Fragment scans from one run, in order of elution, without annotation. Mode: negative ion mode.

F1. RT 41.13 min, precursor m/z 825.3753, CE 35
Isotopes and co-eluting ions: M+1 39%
361.144 10
450.214 5
483.360 5
500.566 6
596.319 6
597.538 19
616.192 51
634.123 49
643.482 5
645.473 5
649.346 18
651.374 8
663.230 23
689.367 11
704.785 5
705.404 8
735.356 16
739.367 16
745.585 5
760.133 7
765.296 7
781.241 100
788.818 6
793.021 6
793.814 5
802.933 8
806.274 8
807.256 32

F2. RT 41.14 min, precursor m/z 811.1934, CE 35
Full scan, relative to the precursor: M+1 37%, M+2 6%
477.302 1
563.157 14
605.151 100
723.123 1
766.340 3
767.045 19

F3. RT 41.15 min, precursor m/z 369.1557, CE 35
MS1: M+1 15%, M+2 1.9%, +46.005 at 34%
160.974 26
163.008 11
267.016 7
283.330 9
287.190 48
296.219 5
309.257 10
325.033 27
327.328 50
336.969 5
339.120 25
351.144 100
354.001 11

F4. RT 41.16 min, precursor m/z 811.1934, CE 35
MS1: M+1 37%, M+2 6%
359.156 2
412.112 3
447.407 4
478.147 3
512.785 3
520.258 5
553.366 4
563.446 14
564.287 31
570.321 6
592.011 4
605.402 45
606.263 100
631.625 2
632.339 5
635.423 3
636.379 2
650.466 3
694.553 5
707.577 4
714.367 4
750.371 5
767.530 20
768.180 26
776.435 11
781.329 2
793.486 11
794.494 14

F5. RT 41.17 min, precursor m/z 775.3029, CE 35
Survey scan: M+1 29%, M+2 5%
349.096 9
399.063 14
413.152 8
431.211 20
447.294 12
450.168 10
463.496 14
537.153 8
563.475 7
571.618 8
595.019 14
595.690 24
598.297 10
610.559 9
611.295 75
613.163 55
649.509 12
652.277 17
685.278 8
713.629 7
714.779 23
715.452 13
727.236 12
731.336 100
739.342 33
743.397 7
756.338 14
757.330 60

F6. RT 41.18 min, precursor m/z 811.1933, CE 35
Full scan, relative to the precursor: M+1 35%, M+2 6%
563.322 9
605.146 100
723.141 1
766.399 3
767.084 13

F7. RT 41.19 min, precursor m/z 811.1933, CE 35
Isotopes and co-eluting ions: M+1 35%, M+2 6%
369.305 1
478.180 4
503.325 2
519.568 1
555.287 2
564.041 13
592.709 2
595.724 3
605.213 41
606.242 100
632.419 2
635.329 6
649.263 2
650.581 2
690.039 1
691.221 2
707.273 3
722.264 2
726.428 4
750.142 2
751.575 2
752.211 1
764.147 6
767.382 13
768.029 15
776.252 3
793.287 9
794.220 12

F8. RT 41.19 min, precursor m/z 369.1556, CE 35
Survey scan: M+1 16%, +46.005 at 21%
160.966 7
184.849 7
207.114 10
225.268 6
239.165 7
241.157 5
267.123 13
270.060 10
281.272 7
287.336 6
309.289 14
325.096 11
327.283 32
339.287 12
341.247 47
351.273 100
353.428 9
354.138 4

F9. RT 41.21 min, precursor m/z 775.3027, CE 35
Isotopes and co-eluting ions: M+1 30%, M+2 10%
269.097 7
289.130 10
341.282 8
361.345 15
431.039 39
463.451 11
473.465 9
504.376 9
571.042 10
580.673 10
587.397 12
593.135 10
595.261 32
597.806 8
599.368 20
611.332 56
613.225 55
643.477 17
685.106 12
686.961 9
689.292 9
693.788 10
718.003 14
727.185 8
731.321 100
739.200 11
756.645 30
757.291 41

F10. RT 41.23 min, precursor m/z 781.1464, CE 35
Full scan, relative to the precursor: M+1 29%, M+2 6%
365.168 2
366.257 1
380.311 1
418.184 2
447.273 2
474.130 1
489.281 16
531.099 9
573.096 2
605.440 1
618.294 1
619.272 2
693.198 100
694.453 1
736.466 14
737.238 3
762.301 4
763.487 2

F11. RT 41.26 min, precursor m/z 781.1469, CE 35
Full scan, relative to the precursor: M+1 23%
365.243 3
366.427 1
447.218 2
489.264 22
531.157 12
573.014 1
616.420 2
618.318 2
619.232 2
633.231 1
651.106 2
691.080 1
693.191 100
736.359 10
737.024 5
762.193 4
763.266 4

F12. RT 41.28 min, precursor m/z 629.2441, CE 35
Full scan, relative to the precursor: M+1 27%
193.069 9
201.086 19
217.105 5
219.068 6
235.158 6
273.154 38
277.135 9
291.200 100
337.142 35
355.234 5
413.190 55
431.210 81
443.136 85
457.216 50
467.281 5
473.202 5
483.255 13
484.285 29
485.363 11
491.256 6
497.305 12
525.207 8
526.216 11
527.187 6
585.152 24
593.126 6
610.537 16
611.325 45

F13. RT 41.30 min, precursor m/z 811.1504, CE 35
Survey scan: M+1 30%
477.296 3
519.272 60
533.349 1
543.194 1
561.140 21
563.220 4
585.270 1
603.072 3
605.185 100
648.960 2
663.160 2
723.162 57
766.238 3
766.962 46
792.603 2
793.533 1

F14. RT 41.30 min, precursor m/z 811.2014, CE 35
477.195 3
519.192 80
543.216 1
561.188 27
563.244 5
585.148 5
603.173 4
605.150 100
649.285 2
663.157 3
723.155 77
724.972 1
766.203 3
766.874 48
793.357 3

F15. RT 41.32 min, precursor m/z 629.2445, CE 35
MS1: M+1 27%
192.982 10
201.156 20
219.192 5
235.132 7
273.236 33
277.034 10
291.212 100
337.193 44
355.011 4
413.165 37
431.182 72
443.222 94
445.199 5
452.436 6
457.274 30
483.260 5
484.146 21
485.203 11
487.159 4
491.256 6
497.379 9
526.330 16
527.213 6
566.554 4
583.184 4
585.343 22
610.428 8
611.288 32

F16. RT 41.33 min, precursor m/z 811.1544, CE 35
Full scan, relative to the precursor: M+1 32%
315.258 2
477.201 7
519.172 100
561.155 36
563.328 3
585.105 6
603.007 6
605.168 53
649.169 3
663.206 6
681.095 1
723.216 97
724.897 2
766.320 8
766.946 52
793.171 2

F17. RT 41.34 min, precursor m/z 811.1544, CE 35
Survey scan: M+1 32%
315.172 17
477.193 38
478.237 27
519.218 28
520.280 79
562.211 34
569.384 5
604.357 5
606.154 24
634.385 6
635.481 10
649.419 21
650.389 22
671.146 5
673.404 12
680.184 8
688.949 10
696.483 5
723.149 28
724.249 100
725.581 7
726.198 7
764.421 7
767.364 20
768.087 51
780.326 7
793.321 12
794.295 21

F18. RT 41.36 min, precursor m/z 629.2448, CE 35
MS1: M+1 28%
193.161 8
201.171 25
215.145 5
219.144 6
235.151 8
273.231 31
277.086 6
291.176 100
319.168 5
335.104 5
337.109 38
413.178 60
431.304 71
443.219 91
452.253 9
457.230 25
483.586 9
484.414 16
485.260 8
487.125 6
491.342 6
496.849 5
497.456 13
526.534 8
584.729 6
585.372 34
610.644 19
611.432 28

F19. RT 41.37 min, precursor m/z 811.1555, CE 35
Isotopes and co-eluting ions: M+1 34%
315.152 1
477.192 8
519.231 100
533.347 1
543.267 1
561.140 39
563.195 2
585.093 5
603.139 7
605.275 25
649.089 4
663.313 5
681.226 1
723.122 96
724.906 1
766.813 51
793.101 2

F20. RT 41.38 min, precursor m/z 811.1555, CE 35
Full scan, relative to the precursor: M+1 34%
300.319 4
315.253 12
316.113 6
403.418 4
477.249 25
478.219 11
519.125 32
520.247 100
561.260 13
562.268 22
586.315 4
605.982 19
611.491 3
631.596 8
635.326 3
649.268 32
650.231 12
690.727 5
721.748 6
722.454 4
723.620 22
724.244 64
725.869 5
751.176 6
767.147 13
767.842 40
793.173 8
794.443 10

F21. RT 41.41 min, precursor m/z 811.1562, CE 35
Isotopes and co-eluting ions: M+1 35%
315.135 16
477.177 21
478.101 23
519.261 46
520.272 100
561.294 13
562.309 27
586.396 7
605.278 7
605.934 6
613.440 6
631.145 15
632.293 6
635.700 7
636.453 7
649.162 14
650.190 22
655.307 5
664.150 4
682.290 4
723.560 27
724.249 69
725.399 7
726.321 5
767.783 60
782.433 6
793.282 13
794.257 18

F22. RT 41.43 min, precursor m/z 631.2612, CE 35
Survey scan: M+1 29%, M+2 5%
192.994 22
219.087 8
237.152 7
275.330 22
277.110 10
293.285 23
301.175 100
337.158 36
371.245 14
389.198 17
414.210 7
415.165 8
417.265 8
431.286 13
432.287 8
433.073 11
443.182 23
445.313 80
447.131 12
469.225 14
473.181 9
557.266 85
569.244 49
571.319 9
586.567 9
587.361 55
612.399 12
613.327 42

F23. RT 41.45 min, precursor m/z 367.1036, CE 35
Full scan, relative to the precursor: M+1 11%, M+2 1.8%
119.038 12
163.084 100
187.086 2
203.124 5
204.224 8
208.765 1
235.080 1
307.175 2
322.827 1
348.861 3

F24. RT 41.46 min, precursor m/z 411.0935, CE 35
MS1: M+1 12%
162.985 8
204.956 34
230.195 18
241.225 8
245.070 15
247.177 8
276.109 10
278.189 26
282.064 8
287.172 15
320.362 7
323.309 24
353.007 12
367.015 100
374.077 16
381.124 11
393.200 13
395.057 10

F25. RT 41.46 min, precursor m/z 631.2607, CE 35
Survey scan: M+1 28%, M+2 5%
193.053 12
235.069 5
237.194 8
275.274 13
283.154 5
292.347 5
293.347 17
301.121 100
337.159 19
355.158 6
371.147 14
389.211 20
413.159 6
414.206 8
415.161 5
417.126 6
432.653 9
433.294 5
443.177 17
445.147 46
447.275 12
469.061 12
473.332 6
557.227 86
569.151 47
571.348 5
587.246 63
613.217 26

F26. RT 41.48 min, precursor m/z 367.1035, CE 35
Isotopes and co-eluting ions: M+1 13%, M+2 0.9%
119.051 14
163.088 100
187.167 1
203.108 2
204.205 1
235.270 2
325.171 1

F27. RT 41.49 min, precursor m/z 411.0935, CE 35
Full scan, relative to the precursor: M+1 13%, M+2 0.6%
213.210 5
228.277 5
239.238 8
240.823 4
268.107 8
318.389 10
321.889 5
323.188 5
351.328 8
366.427 21
367.088 100
383.094 7

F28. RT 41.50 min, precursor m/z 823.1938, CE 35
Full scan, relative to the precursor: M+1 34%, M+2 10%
301.025 11
337.030 31
367.253 41
399.758 8
410.906 74
418.201 10
485.422 12
553.342 9
657.686 11
660.784 34
661.437 26
668.643 12
672.309 13
685.287 10
687.348 49
699.790 14
711.709 17
722.068 17
733.057 28
737.271 13
763.221 17
777.932 16
779.272 100
787.294 23
791.115 14
801.563 9
804.967 49
805.605 20

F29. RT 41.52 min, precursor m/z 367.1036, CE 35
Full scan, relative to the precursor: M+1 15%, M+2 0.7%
118.961 15
162.966 100

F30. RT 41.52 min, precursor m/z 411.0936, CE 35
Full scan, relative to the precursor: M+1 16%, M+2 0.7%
162.959 22
259.112 5
269.813 13
281.241 10
286.216 5
367.212 100
367.949 6
393.179 8

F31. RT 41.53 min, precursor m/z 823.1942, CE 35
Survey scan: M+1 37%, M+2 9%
327.237 8
367.218 58
373.247 14
410.975 100
491.354 14
495.443 9
616.333 14
624.579 10
637.535 10
643.082 10
647.501 18
661.280 16
687.238 21
689.244 11
692.276 11
696.404 9
724.739 14
733.284 22
734.594 18
736.340 8
760.293 9
761.549 12
765.296 10
778.480 41
779.249 49
792.425 9
804.318 21
805.233 32

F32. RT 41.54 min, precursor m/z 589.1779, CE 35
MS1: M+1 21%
189.060 1
241.140 5
285.201 4
373.220 21
399.232 22
417.187 100
527.312 24
529.254 30
540.229 3
541.328 1
543.073 1
545.294 35
553.221 4
571.200 38

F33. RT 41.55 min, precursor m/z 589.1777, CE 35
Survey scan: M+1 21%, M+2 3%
189.156 2
241.222 6
285.220 4
355.280 2
373.288 20
399.180 25
417.198 100
527.254 24
529.192 31
540.258 2
541.105 1
545.236 35
553.332 3
571.212 37

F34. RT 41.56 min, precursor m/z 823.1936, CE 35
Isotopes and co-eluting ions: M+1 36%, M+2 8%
367.157 46
400.186 5
410.955 100
448.399 6
561.540 8
614.421 7
616.091 6
629.573 7
639.282 12
643.222 9
646.535 20
647.378 15
657.595 6
660.613 8
669.457 6
675.350 7
683.244 7
687.463 7
713.401 8
729.352 10
733.416 14
735.744 19
737.371 10
761.526 7
777.433 15
778.471 29
779.288 31
805.133 51

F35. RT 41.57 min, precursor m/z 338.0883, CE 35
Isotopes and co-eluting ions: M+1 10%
113.934 3
115.041 2
131.913 11
164.081 3
178.990 8
207.174 1
223.005 100
250.153 1
276.135 22
294.139 19
320.004 4

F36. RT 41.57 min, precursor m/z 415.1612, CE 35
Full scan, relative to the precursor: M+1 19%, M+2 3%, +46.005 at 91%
125.113 2
131.064 3
148.932 10
151.991 3
152.968 12
160.951 1
165.114 1
179.214 2
191.113 5
211.147 5
220.798 3
250.769 3
253.272 1
283.198 1
293.038 3
297.204 4
311.226 1
315.134 13
357.276 4
371.183 100
397.168 42

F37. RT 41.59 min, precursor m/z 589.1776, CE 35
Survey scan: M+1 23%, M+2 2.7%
189.134 2
241.122 7
285.183 4
355.203 2
373.204 21
399.180 29
417.136 100
527.216 28
529.185 31
540.230 2
541.229 1
545.183 40
553.340 3
571.223 44

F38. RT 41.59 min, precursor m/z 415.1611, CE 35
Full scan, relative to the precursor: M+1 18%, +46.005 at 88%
124.967 1
131.035 5
143.087 3
148.993 24
151.941 4
153.060 11
163.163 1
179.144 1
191.062 7
207.032 1
211.243 5
220.935 5
225.033 2
235.251 1
251.057 6
253.066 2
274.838 1
293.007 3
297.128 5
310.928 2
315.128 10
327.111 1
357.175 6
371.163 100
397.159 41

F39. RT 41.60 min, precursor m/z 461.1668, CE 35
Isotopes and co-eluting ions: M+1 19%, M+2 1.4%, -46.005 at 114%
143.055 1
148.980 6
161.014 5
191.050 6
221.056 1
233.044 10
235.092 10
280.967 1
293.128 34
299.185 4
311.195 2
329.207 23
367.121 35
373.451 2
375.115 1
415.240 100
417.176 2
431.193 2
443.189 7
446.266 3

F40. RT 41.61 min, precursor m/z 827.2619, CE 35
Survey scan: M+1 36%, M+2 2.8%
308.291 12
367.179 20
415.261 18
549.270 11
565.567 11
603.393 10
615.402 12
647.327 28
649.383 20
650.508 45
651.476 100
663.869 14
665.186 27
666.385 12
731.523 18
735.091 12
737.488 20
741.297 23
747.336 12
766.662 22
767.349 11
782.314 44
783.268 80
794.840 14
795.469 29
797.616 21
808.652 43
809.477 72

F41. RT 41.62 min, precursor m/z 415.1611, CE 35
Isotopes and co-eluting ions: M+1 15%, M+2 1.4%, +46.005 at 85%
125.053 4
130.994 21
143.054 8
148.870 92
152.004 2
153.066 9
160.996 9
163.064 1
165.119 1
178.891 2
191.060 36
211.139 15
217.225 2
220.846 22
250.802 20
253.126 2
274.966 5
280.952 3
293.201 11
297.208 6
310.898 11
315.205 6
357.191 3
371.211 100
397.281 41

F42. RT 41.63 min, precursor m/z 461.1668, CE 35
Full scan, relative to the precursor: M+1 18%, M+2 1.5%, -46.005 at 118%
149.026 11
161.057 7
179.061 1
191.019 9
233.171 16
235.022 9
250.746 2
267.233 1
293.146 37
299.045 5
311.237 4
329.182 32
367.156 34
372.965 6
415.307 100
417.273 1
443.260 5
451.200 2

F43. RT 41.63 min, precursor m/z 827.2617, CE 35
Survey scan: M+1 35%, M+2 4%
341.291 13
487.360 22
488.381 10
497.395 12
601.289 15
647.407 29
649.363 11
650.330 40
651.290 89
652.140 16
665.490 27
693.296 15
703.111 12
705.273 11
712.675 12
741.106 20
747.496 12
753.425 10
765.667 11
767.369 30
777.618 10
782.138 35
783.279 72
795.329 14
796.201 14
797.522 10
808.923 100
809.599 39

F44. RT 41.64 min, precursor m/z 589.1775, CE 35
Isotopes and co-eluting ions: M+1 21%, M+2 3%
189.132 2
241.183 6
285.149 4
355.302 1
373.231 23
374.364 4
399.207 24
400.304 5
417.220 100
418.215 16
527.215 25
528.388 9
529.288 26
530.301 7
545.214 40
546.228 8
553.328 3
571.207 38
572.326 11

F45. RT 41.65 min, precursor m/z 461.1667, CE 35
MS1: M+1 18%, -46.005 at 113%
142.992 2
148.980 6
160.934 3
191.174 3
233.093 8
235.093 4
251.036 1
281.063 2
293.072 18
299.110 5
329.112 18
367.143 20
373.192 6
415.259 100
443.267 4

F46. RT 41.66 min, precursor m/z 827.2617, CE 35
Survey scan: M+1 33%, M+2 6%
368.083 9
381.292 13
465.081 11
487.382 22
533.289 10
580.866 8
583.353 12
646.242 14
647.524 9
650.410 29
651.480 100
665.853 10
703.553 9
707.332 7
712.333 7
741.156 33
765.248 15
767.200 16
779.006 9
781.558 10
782.427 9
783.297 65
791.363 12
795.126 34
797.437 11
799.456 18
808.261 24
809.354 50

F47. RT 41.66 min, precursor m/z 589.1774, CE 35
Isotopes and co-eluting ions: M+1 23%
189.038 2
241.128 6
242.144 1
285.140 4
355.303 2
373.192 24
374.249 6
399.190 26
400.315 6
417.209 100
418.288 21
527.264 26
528.395 10
529.247 28
530.317 11
545.225 37
546.196 12
553.187 3
554.246 1
571.227 36
572.301 15

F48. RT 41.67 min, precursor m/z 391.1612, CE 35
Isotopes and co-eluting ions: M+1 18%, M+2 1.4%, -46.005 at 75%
126.855 12
161.196 20
168.220 10
211.047 39
218.838 8
269.211 7
300.887 8
317.124 23
318.965 14
343.172 6
345.220 18
346.791 4
349.425 5
355.310 13
373.250 100
376.389 18

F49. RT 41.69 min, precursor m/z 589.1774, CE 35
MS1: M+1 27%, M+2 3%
189.239 2
241.151 6
285.174 4
355.326 1
373.210 22
374.370 3
399.268 25
400.367 4
417.206 100
418.288 15
527.300 25
528.263 7
529.236 29
530.264 8
545.289 37
546.314 7
553.243 3
571.267 37
572.178 10

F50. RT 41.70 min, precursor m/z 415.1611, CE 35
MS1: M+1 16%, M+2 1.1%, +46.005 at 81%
125.077 4
130.966 11
143.046 6
148.919 62
149.963 9
151.947 3
152.990 15
154.145 4
160.980 9
179.077 5
191.050 21
192.037 6
211.018 4
235.228 2
250.991 9
251.901 2
271.065 4
275.221 5
293.148 12
294.113 5
311.227 4
315.149 5
329.280 2
356.440 3
371.120 100
372.117 51
397.114 65
398.298 34

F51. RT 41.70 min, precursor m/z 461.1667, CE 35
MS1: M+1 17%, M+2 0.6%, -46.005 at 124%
142.951 3
148.861 14
149.864 7
161.022 8
162.033 3
189.032 3
191.051 14
233.177 7
234.256 3
235.038 15
236.177 4
251.007 3
293.145 39
294.155 17
299.101 14
300.169 15
311.302 4
329.090 32
330.289 21
367.126 39
368.258 32
374.082 15
382.195 3
415.219 7
416.271 100
418.173 5
443.478 8
444.215 10

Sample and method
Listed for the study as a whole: Petroselinum crispum, blank sample
Instrument: LTQ-FT (Thermo Fisher Scientific)
Run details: treatment: greenhouse grown, 34S labeled; tissue: shoot; cultivar: Paramount; organism: Petroselinum crispum
Title: LC-MS analysis of parsley
Accession: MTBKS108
